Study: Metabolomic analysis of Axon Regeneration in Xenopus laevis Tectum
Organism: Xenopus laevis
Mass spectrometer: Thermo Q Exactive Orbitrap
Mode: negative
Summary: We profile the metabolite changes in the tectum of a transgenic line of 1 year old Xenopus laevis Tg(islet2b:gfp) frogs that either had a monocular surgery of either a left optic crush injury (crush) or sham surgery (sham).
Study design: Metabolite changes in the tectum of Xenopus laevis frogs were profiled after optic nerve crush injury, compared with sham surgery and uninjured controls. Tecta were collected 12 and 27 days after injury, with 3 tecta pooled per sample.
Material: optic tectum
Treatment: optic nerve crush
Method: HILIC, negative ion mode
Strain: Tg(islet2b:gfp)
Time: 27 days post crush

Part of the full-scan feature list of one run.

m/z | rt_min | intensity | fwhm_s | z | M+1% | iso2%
87.7131 | 12.56 | 1.6e3 | 20 | - | - | -
89.0232 | 12.56 | 1.5e3 | 12 | - | - | -
232.1091 | 12.56 | 1.4e3 | 8 | - | - | -
204.9437 | 12.70 | 3.1e4 | 7 | - | - | -
128.9586 | 12.70 | 2.7e4 | 7 | - | - | -
127.0003 | 12.70 | 2.1e4 | 5 | - | - | -
248.9606 | 12.70 | 1.7e4 | 9 | - | - | -
186.8830 | 12.70 | 1.1e4 | 8 | - | - | -
189.9310 | 12.70 | 1.1e4 | 6 | - | - | -
174.9555 | 12.70 | 1.1e4 | 10 | - | - | -
123.9010 | 12.70 | 9.9e3 | 9 | - | - | -
159.8444 | 12.70 | 7.1e3 | 10 | - | - | -
258.9161 | 12.70 | 7.1e3 | 7 | - | - | -
316.9481 | 12.70 | 7.0e3 | 8 | - | - | -
155.8733 | 12.70 | 6.5e3 | 10 | - | - | -
135.9701 | 12.70 | 6.3e3 | 5 | - | - | -
170.9435 | 12.70 | 6.1e3 | 9 | - | - | -
194.9882 | 12.70 | 6.1e3 | 9 | - | - | -
182.8961 | 12.70 | 6.0e3 | 5 | - | - | -
248.8871 | 12.70 | 5.6e3 | 7 | - | - | -
129.9748 | 12.70 | 5.2e3 | 10 | - | - | -
196.9465 | 12.70 | 4.9e3 | 7 | - | - | -
384.9359 | 12.70 | 4.6e3 | 9 | - | - | -
192.9284 | 12.70 | 2.8e3 | 9 | - | - | -
344.9795 | 12.70 | 2.0e3 | 8 | - | - | -
146.9377 | 12.73 | 9.6e3 | 9 | - | - | -
126.8800 | 12.73 | 8.4e3 | 9 | - | - | -
107.9927 | 12.73 | 8.1e3 | 5 | - | - | -
218.9595 | 12.73 | 7.4e3 | 7 | - | - | -
203.9469 | 12.73 | 6.9e3 | 7 | - | - | -
165.8358 | 12.73 | 6.7e3 | 9 | - | - | -
179.9022 | 12.73 | 6.4e3 | 8 | - | - | -
262.9765 | 12.73 | 6.3e3 | 6 | - | - | -
128.8771 | 12.73 | 5.6e3 | 9 | - | - | -
169.8733 | 12.73 | 5.2e3 | 8 | - | - | -
185.8652 | 12.73 | 4.5e3 | 10 | - | - | -
330.9638 | 12.73 | 4.4e3 | 6 | - | - | -
264.9346 | 12.73 | 4.4e3 | 6 | - | - | -
272.9318 | 12.73 | 4.3e3 | 8 | - | - | -
171.8704 | 12.73 | 4.3e3 | 9 | - | - | -
136.9089 | 12.73 | 4.3e3 | 8 | - | - | -
188.9712 | 12.73 | 4.0e3 | 7 | - | - | -
174.8643 | 12.73 | 3.9e3 | 8 | - | - | -
168.8747 | 12.73 | 3.2e3 | 7 | - | - | -
238.9317 | 12.73 | 3.2e3 | 9 | - | - | -
159.8779 | 12.73 | 3.1e3 | 9 | - | - | -
196.9119 | 12.73 | 2.7e3 | 7 | - | - | -
188.9326 | 12.73 | 2.5e3 | 8 | - | - | -
238.8583 | 12.73 | 2.3e3 | 8 | - | - | -
181.8993 | 12.73 | 2.2e3 | 7 | - | - | -
193.9179 | 12.73 | 2.2e3 | 8 | - | - | -
202.9483 | 12.73 | 2.2e3 | 9 | - | - | -
188.8609 | 12.73 | 2.1e3 | 8 | - | - | -
217.9627 | 12.73 | 2.0e3 | 8 | - | - | -
126.9349 | 12.73 | 2.0e3 | 7 | - | - | -
270.0654 | 12.73 | 1.8e3 | 7 | - | - | -
185.8862 | 12.73 | 1.8e3 | 8 | - | - | -
135.0749 | 12.73 | 1.6e3 | 8 | - | - | -
128.9319 | 12.73 | 1.5e3 | 14 | - | - | -
91.8757 | 12.73 | 1.3e3 | 38 | - | - | -
240.8553 | 12.73 | 1.3e3 | 10 | - | - | -
82.9707 | 12.77 | 3.7e4 | 5 | - | - | -
172.8672 | 12.77 | 2.6e4 | 9 | - | - | -
102.9557 | 12.77 | 1.9e4 | 5 | - | - | -
119.0339 | 12.77 | 1.2e4 | 7 | - | - | -
194.9148 | 12.77 | 1.1e4 | 10 | - | - | -
158.9903 | 12.77 | 8.6e3 | 8 | - | - | -
92.9268 | 12.77 | 6.9e3 | 6 | - | - | -
94.9893 | 12.77 | 6.0e3 | 6 | - | - | -
94.9239 | 12.77 | 5.9e3 | 5 | - | - | -
206.9442 | 12.77 | 4.8e3 | 8 | - | - | -
118.9297 | 12.77 | 3.6e3 | 13 | - | - | -
221.8003 | 12.77 | 2.9e3 | 7 | - | - | -
125.8981 | 12.77 | 2.8e3 | 10 | - | - | -
307.9611 | 12.77 | 2.6e3 | 6 | - | - | -
262.9029 | 12.77 | 2.6e3 | 7 | - | - | -
182.8995 | 12.77 | 1.8e3 | 9 | - | - | -
232.1091 | 12.77 | 1.7e3 | 8 | - | - | -
138.9059 | 12.77 | 1.4e3 | 9 | - | - | -
256.9594 | 12.77 | 1.3e3 | 7 | - | - | -
160.9147 | 12.77 | 1.3e3 | 8 | - | - | -
218.0933 | 12.78 | 3.7e4 | 10 | 1 | 12 | -
235.0836 | 12.78 | 3.6e4 | 10 | 1 | 12 | -
166.8324 | 12.78 | 2.7e4 | 10 | - | - | -
207.8364 | 12.78 | 2.5e4 | 12 | - | - | -
205.8393 | 12.78 | 2.3e4 | 12 | - | - | -
255.8223 | 12.78 | 2.0e4 | 6 | - | - | -
221.8522 | 12.78 | 1.8e4 | 10 | - | - | -
219.8551 | 12.78 | 1.5e4 | 10 | - | - | -
136.8610 | 12.78 | 1.5e4 | 10 | - | - | -
209.8335 | 12.78 | 6.9e3 | 10 | - | - | -
214.1347 | 12.78 | 6.2e3 | 10 | - | - | -
138.8592 | 12.78 | 6.1e3 | 9 | - | - | -
148.0065 | 12.78 | 5.4e3 | 10 | - | - | -
228.9940 | 12.78 | 3.8e3 | 12 | - | - | -
173.0844 | 12.78 | 3.7e3 | 12 | - | - | -
182.9880 | 12.78 | 1.9e3 | 13 | - | - | -
150.8858 | 12.78 | 1.5e3 | 8 | - | - | -
116.9274 | 12.78 | 1.3e3 | 7 | - | - | -
193.8151 | 12.80 | 2.7e4 | 6 | - | - | -
